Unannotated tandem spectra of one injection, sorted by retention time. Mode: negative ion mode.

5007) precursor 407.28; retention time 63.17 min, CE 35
293.07  23
310.88  100
311.91  13
339.13  3
343.37  32
361.25  70
371.22  6
372.08  8
389.26  71

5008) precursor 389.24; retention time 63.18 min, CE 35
143.30  3
191.30  4
229.02  8
241.53  3
247.10  6
269.22  4
275.20  4
289.10  6
292.99  9
307.29  4
317.36  3
329.12  4
331.03  4
343.21  45
344.79  7
353.11  20
355.28  11
371.22  100
372.01  9
372.62  10

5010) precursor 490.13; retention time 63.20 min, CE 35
407.20  6
445.42  27
446.42  6
454.28  60
455.21  29
456.37  100
474.05  5

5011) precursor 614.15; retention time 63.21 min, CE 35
296.06  18
363.47  6
422.30  52
439.72  8
469.60  39
508.30  16
517.14  75
518.60  13
523.75  10
528.93  20
539.70  19
546.83  24
556.52  13
568.29  23
569.07  24
571.39  11
588.86  14
595.76  83
596.52  100

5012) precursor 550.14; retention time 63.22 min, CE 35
201.80  8
219.84  54
403.02  6
454.25  100
477.10  7
504.00  5
514.09  9
514.80  4
531.53  5
532.31  4

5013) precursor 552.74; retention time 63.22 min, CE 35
203.83  19
219.93  6
221.93  76
243.96  6
369.03  4
401.35  9
405.01  7
454.19  7
455.08  9
456.28  100
457.45  23
506.31  17
507.35  20
511.48  6
514.04  30
516.26  14
525.31  3
530.51  25
533.08  7
534.47  34
544.50  15

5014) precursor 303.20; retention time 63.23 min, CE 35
285.22  100

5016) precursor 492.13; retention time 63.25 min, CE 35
445.38  22
446.34  9
454.25  45
455.26  25
456.28  100

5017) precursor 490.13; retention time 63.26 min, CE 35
443.32  4
444.14  4
452.38  5
454.33  100

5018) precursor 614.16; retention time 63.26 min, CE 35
288.30  24
475.27  7
499.53  7
511.65  44
512.25  4
518.55  41
529.20  17
546.60  100
567.78  34
568.81  22
571.46  24
581.89  26
586.46  35
593.67  87
596.05  95
597.29  26
598.45  37
605.22  19
614.54  32

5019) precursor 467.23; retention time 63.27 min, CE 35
199.29  4
205.13  15
208.10  15
255.08  5
331.59  12
350.73  7
358.91  10
371.11  19
382.92  9
399.23  27
405.25  3
406.21  7
407.19  19
419.83  27
420.66  100
421.65  16
422.96  4
423.95  13
430.48  6
432.02  21
444.19  11
445.28  4
449.15  84
449.85  10
450.67  9

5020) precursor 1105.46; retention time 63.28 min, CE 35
854.27  9
998.43  44
1059.14  38
1086.33  100

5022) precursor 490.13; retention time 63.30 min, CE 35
443.26  5
452.27  4
454.33  100
471.86  3

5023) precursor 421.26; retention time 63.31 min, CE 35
179.72  4
194.95  14
262.87  4
283.39  3
301.51  9
315.21  5
317.53  5
325.38  39
328.90  9
339.23  22
341.46  4
343.37  5
357.28  100
359.23  9
367.42  7
373.22  16
375.20  75
376.81  6
378.27  8
384.06  5
385.27  29
386.26  12
388.15  3
402.92  23
403.84  9

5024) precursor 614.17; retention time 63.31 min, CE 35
223.95  21
263.04  15
353.99  34
370.30  13
408.48  14
467.16  14
478.06  23
522.95  16
528.46  16
535.90  54
541.85  11
556.79  14
558.08  13
565.50  37
567.31  68
568.40  100
569.07  13
570.12  55
570.97  26
572.20  14
578.58  57
586.19  28
591.44  45
593.06  19
595.17  47
596.51  30
598.63  70
606.49  40

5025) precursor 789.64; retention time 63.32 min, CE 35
403.20  17
458.82  100
504.75  27
610.64  68
631.01  24
692.68  26
707.22  20
721.21  26
751.75  46
771.95  19

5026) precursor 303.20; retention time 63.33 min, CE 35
285.32  100
287.38  4

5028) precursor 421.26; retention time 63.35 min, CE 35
164.83  3
195.10  4
282.98  8
303.33  17
311.44  5
325.37  59
333.08  4
336.99  6
339.40  7
341.19  5
343.96  6
349.31  6
357.30  98
358.38  7
365.17  4
371.30  6
375.30  100
378.01  17
378.66  5
383.23  12
385.78  18
386.42  9
402.91  11
403.99  8
412.29  6

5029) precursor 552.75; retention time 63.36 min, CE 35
203.90  12
221.79  70
281.98  4
323.14  4
384.02  4
415.09  4
452.75  7
455.16  8
456.24  100
457.20  9
466.71  4
472.93  4
476.00  7
484.11  4
485.12  15
492.89  8
506.47  5
508.76  13
513.88  17
514.52  4
516.11  17
533.30  4
534.55  28
543.40  12
552.97  6

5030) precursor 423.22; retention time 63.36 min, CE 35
184.03  7
220.55  4
274.90  23
285.10  7
292.91  7
317.05  9
325.11  4
335.21  11
341.23  23
342.35  7
352.39  18
359.44  81
369.05  16
377.25  16
379.13  20
380.07  5
382.11  4
384.95  49
386.30  14
387.16  31
387.92  64
405.49  100
408.68  11

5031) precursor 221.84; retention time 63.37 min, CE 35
101.97  7
127.16  3
177.06  4
178.04  4
195.32  3
203.78  100
204.38  4
205.05  6
206.12  4
221.97  7

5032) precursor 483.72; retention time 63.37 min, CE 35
236.09  12
292.47  4
336.84  6
365.23  6
376.10  6
387.62  20
388.22  7
393.26  11
394.98  5
397.78  8
402.77  6
413.90  14
414.64  6
418.44  5
424.39  5
437.37  76
438.10  19
439.29  13
446.32  14
447.45  26
448.15  100
449.44  24
451.91  25
455.22  8
456.54  5
460.56  10
465.17  8
466.07  6

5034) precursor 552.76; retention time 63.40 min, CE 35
203.91  12
221.81  59
222.73  4
364.09  5
393.84  5
407.19  10
431.67  5
454.32  9
455.36  4
456.34  100
457.21  11
484.72  5
493.95  4
506.22  10
507.31  9
508.86  12
511.18  12
514.22  6
516.28  39
534.18  9
535.78  6
550.94  6
552.90  4

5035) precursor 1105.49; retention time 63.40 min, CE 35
744.30  31
993.77  37
1001.23  38
1061.11  83
1085.74  100

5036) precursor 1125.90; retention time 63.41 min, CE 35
1079.98  11
1089.27  100
1107.40  32
1125.82  9

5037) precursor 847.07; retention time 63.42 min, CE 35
455.22  16
481.17  51
497.50  82
515.64  83
558.29  53
671.64  37
684.85  52
736.91  92
758.96  26
763.02  32
770.40  44
773.10  100
783.61  67
792.00  50
805.99  64
811.26  59
814.49  48
819.65  73
828.88  31
829.91  80
843.49  71

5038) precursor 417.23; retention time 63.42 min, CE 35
145.02  4
159.94  8
160.96  6
164.99  5
245.25  4
277.44  6
335.37  17
353.16  100
371.12  95
372.68  15
373.41  4
379.29  5
381.23  9
399.31  38

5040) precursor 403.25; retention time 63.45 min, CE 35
173.07  6
273.45  10
275.23  11
289.02  11
307.09  13
310.97  11
335.11  13
339.26  60
357.28  100
358.85  9
366.05  5
367.32  5
374.99  3
385.12  43
385.82  18
394.33  12

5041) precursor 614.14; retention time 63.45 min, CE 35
220.07  14
263.19  13
359.10  14
442.40  45
459.47  42
463.54  13
470.00  16
483.73  12
517.94  22
528.15  16
528.86  30
540.46  11
567.99  100
569.49  5
571.02  5
574.11  7
578.05  8
578.69  47
595.58  45
596.23  70
597.00  8

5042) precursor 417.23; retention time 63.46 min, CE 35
193.15  3
303.33  6
335.67  6
343.25  5
345.45  4
353.20  100
359.16  4
370.52  9
371.26  66
372.97  27
382.23  6
399.73  17
400.45  3
407.35  5
416.84  5

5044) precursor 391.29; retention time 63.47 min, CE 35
237.55  8
265.42  3
266.81  5
305.29  4
322.95  9
327.47  13
337.20  4
345.36  100
346.95  15
355.50  6
373.20  23
374.18  10

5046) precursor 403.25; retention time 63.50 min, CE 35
171.15  5
249.10  6
261.55  3
275.36  7
287.22  5
288.93  6
297.38  5
307.10  3
329.53  3
339.36  44
341.17  5
342.88  6
353.42  9
357.15  100
359.54  5
366.72  6
367.45  6
369.26  5
375.19  17
385.13  24
386.00  5

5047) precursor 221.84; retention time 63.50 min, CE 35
80.63  3
186.15  5
200.05  9
203.87  100
204.95  9
205.74  3
221.81  9

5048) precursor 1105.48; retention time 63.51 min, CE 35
1020.19  58
1049.42  43
1059.14  100
1085.88  88
1087.44  58

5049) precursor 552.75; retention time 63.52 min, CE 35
203.94  54
219.89  12
221.90  88
279.92  5
318.03  4
380.06  8
408.64  3
410.30  3
445.59  11
454.24  6
456.38  100
457.26  11
461.73  7
463.58  13
497.09  4
506.60  26
507.79  4
514.44  11
515.23  7
516.23  50
517.54  6
529.19  8
534.89  22
535.61  11

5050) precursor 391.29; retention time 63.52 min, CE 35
184.94  3
231.18  4
235.16  4
275.35  6
295.04  8
316.93  4
323.00  3
327.36  12
329.82  5
337.31  4
345.28  100
347.34  5
348.35  7
353.47  5
373.13  23
375.46  4
381.71  4

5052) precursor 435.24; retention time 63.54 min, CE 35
219.77  8
237.14  12
260.98  14
277.19  12
305.19  4
311.54  6
313.65  8
321.41  8
335.40  12
337.08  9
339.43  23
350.36  9
353.47  46
367.03  17
371.53  27
376.98  19
388.93  100
390.84  45
397.27  8
399.06  12
400.19  33
406.76  11
414.80  5
416.87  100
417.97  20
420.95  9
426.43  24
435.24  20

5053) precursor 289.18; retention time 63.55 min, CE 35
271.24  100

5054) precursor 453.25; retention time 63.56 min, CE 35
201.09  9
357.35  3
384.79  7
407.37  100
408.86  7
435.10  20

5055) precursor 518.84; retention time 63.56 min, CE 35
357.32  13
373.02  13
381.39  4
419.34  20
425.15  5
444.40  24
446.21  27
447.12  11
451.05  4
455.25  21
456.28  65
459.87  6
472.23  32
473.26  12
474.41  7
475.42  3
476.08  4
480.30  49
482.30  100
483.56  18
501.20  11
503.53  16

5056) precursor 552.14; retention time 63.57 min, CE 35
203.85  32
219.92  4
220.66  7
221.90  95
225.09  6
283.23  6
401.61  4
414.06  4
454.78  6
456.35  100
461.98  6
464.01  6
466.72  21
468.03  6
472.04  4
479.23  4
484.20  12
493.42  22
497.18  9
505.73  16
509.00  12
514.33  34
516.41  26
528.94  4
530.30  10
534.20  29
546.86  8
548.99  6

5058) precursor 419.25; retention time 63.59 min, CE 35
327.87  3
337.23  3
337.85  4
351.09  8
354.45  8
355.32  67
373.16  100
381.27  12
383.34  9
384.38  8
385.41  4
401.30  19
403.33  3

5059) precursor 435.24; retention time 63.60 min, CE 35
175.85  14
211.41  11
289.05  16
292.34  6
304.97  20
335.32  11
339.15  40
345.38  10
353.20  16
361.55  6
367.13  6
367.92  8
371.57  7
372.19  10
374.77  7
376.29  9
378.84  10
389.10  100
389.80  9
390.55  48
391.19  10
399.56  10
400.28  69
416.81  43
417.57  66
418.94  26
420.47  14
425.51  7

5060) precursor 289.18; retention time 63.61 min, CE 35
271.22  100
273.17  4

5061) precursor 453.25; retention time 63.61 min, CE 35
200.87  12
283.12  3
384.79  4
390.00  3
407.31  100
407.94  5
409.47  3
415.19  10
418.21  4
435.09  17
439.20  6

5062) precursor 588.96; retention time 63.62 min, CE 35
331.00  8
481.10  100
542.17  5
545.61  3
553.44  3
565.75  4
570.81  11

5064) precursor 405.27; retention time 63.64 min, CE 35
341.42  25
359.20  100
387.20  5

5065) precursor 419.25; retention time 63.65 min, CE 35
304.96  4
327.17  3
331.27  3
337.31  6
353.06  3
355.30  31
373.18  100
374.79  4
376.47  7
384.22  8
391.42  4
401.30  15

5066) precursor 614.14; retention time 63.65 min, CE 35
281.88  16
286.07  17
302.40  34
372.18  32
474.74  26
530.16  29
540.28  23
546.29  43
560.36  18
568.14  11
569.85  39
577.71  16
593.48  10
594.96  60
595.98  43
597.23  63
598.64  55
604.61  100
605.74  35
614.07  28

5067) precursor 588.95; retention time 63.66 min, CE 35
281.05  4
481.11  100
521.04  3
531.30  6
542.77  12
553.22  6
571.17  5
586.74  4

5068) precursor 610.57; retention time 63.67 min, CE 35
280.00  23
302.19  18
305.82  32
354.32  18
384.96  13
444.19  9
512.44  3
514.11  100
524.67  9
529.49  20
539.07  16
542.23  5
542.99  7
547.19  46
548.03  9
552.28  4
561.20  20
564.45  5
565.14  13
567.43  10
572.20  12
574.24  47
587.16  11
592.60  55
593.21  16
595.69  10
610.61  48

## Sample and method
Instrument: LTQ-FT (Thermo Fisher Scientific)
Sample: blank or medium control
Data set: LC-MS analysis of parsley
Repository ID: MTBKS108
